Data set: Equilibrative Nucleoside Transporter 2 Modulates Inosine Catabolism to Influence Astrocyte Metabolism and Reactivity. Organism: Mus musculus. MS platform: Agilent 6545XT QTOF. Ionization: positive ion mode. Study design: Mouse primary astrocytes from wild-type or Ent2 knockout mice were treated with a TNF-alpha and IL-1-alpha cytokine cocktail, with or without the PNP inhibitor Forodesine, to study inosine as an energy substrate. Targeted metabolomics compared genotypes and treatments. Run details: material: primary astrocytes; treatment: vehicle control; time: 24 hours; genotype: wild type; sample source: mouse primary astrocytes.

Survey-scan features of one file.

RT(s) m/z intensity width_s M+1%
299 100.076 2.6e2 3 -
300 445.962 3.9e2 2 -
300 75.091 2.9e2 4 -
300 143.154 1.0e3 75 -
300 468.093 9.2e2 4 -
300 426.046 9.0e2 4 -
300 386.025 8.0e2 4 -
300 370.051 6.6e2 3 -
300 408.007 4.8e2 3 -
300 90.110 4.7e2 21 -
301 103.086 2.4e2 3 -
301 159.168 1.2e3 43 -
301 515.153 4.9e2 2 -
301 213.207 3.2e2 20 -
302 128.126 9.0e2 85 -
302 202.179 5.3e2 58 -
302 157.169 3.3e2 3 -
303 99.099 7.3e2 65 -
303 338.064 4.3e2 2 -
304 113.060 5.0e2 43 -
304 111.080 5.0e2 3 -
304 153.138 8.1e2 75 -
304 116.106 6.4e2 31 -
304 122.081 5.2e2 21 -
304 705.978 4.4e2 2 -
304 437.302 4.3e2 26 -
305 668.023 1.1e3 4 -
305 683.997 9.9e2 4 -
305 322.259 5.3e2 29 -
305 630.068 1.4e3 4 -
305 186.075 6.7e2 4 -
305 86.060 6.1e2 20 -
305 455.088 5.9e2 2 -
305 446.133 4.2e2 3 -
305 144.065 3.9e2 3 -
305 442.964 3.8e2 2 -
305 139.075 3.4e2 9 -
306 125.107 1.2e3 64 -
306 258.110 1.0e3 3 -
306 375.098 1.0e3 5 -
306 212.841 6.6e2 4 -
306 466.130 5.8e2 2 -
306 196.868 5.4e2 3 -
306 104.071 4.5e2 4 -
306 123.055 7.3e2 6 -
306 333.195 4.9e2 5 -
306 109.101 4.8e2 20 -
306 101.060 4.5e2 10 -
306 78.984 4.4e2 26 -
306 169.085 4.1e2 35 -
306 463.316 3.7e2 26 -
306 109.076 3.6e2 26 -
306 121.064 3.5e2 3 -
306 126.055 2.9e2 2 -
307 702.069 5.0e2 4 -
307 124.086 4.5e2 14 -
307 686.094 4.1e2 4 -
307 200.094 3.5e2 8 -
307 103.086 3.3e2 5 -
307 77.038 5.1e2 70 -
307 91.054 4.8e2 51 -
307 153.091 3.2e2 5 -
308 320.217 5.9e2 8 -
308 142.142 8.0e2 66 -
308 261.174 7.2e2 36 -
309 58.065 1.1e3 35 -
309 225.131 5.1e2 94 -
309 125.071 3.8e2 18 -
309 152.070 2.9e2 4 -
309 338.805 4.0e2 3 -
309 121.101 2.9e2 3 -
310 162.899 4.7e2 3 -
310 82.998 4.1e2 5 -
310 298.813 6.4e2 3 -
310 282.839 4.2e2 4 -
310 94.929 4.0e2 4 -
310 186.196 3.1e2 5 -
310 139.051 3.1e2 16 -
311 144.927 7.9e2 6 -
311 178.873 6.8e2 5 -
311 103.955 5.7e2 7 -
311 354.778 4.0e2 4 -
311 204.226 4.0e2 5 -
311 155.069 2.9e2 3 -
312 213.207 3.1e2 6 -
312 157.169 2.5e2 4 -
312 99.081 9.4e2 58 -
312 156.148 4.9e2 21 -
312 330.231 2.6e2 2 -
313 325.042 4.7e2 3 -
313 121.064 2.8e2 6 -
313 153.091 2.7e2 5 -
314 511.095 1.5e3 3 -
314 184.072 7.1e2 4 -
314 446.133 4.7e2 9 -
314 180.087 4.4e2 2 -
314 208.012 4.0e2 2 -
314 101.060 3.8e2 14 -
314 182.082 2.9e2 7 -
314 700.147 1.1e3 2 -
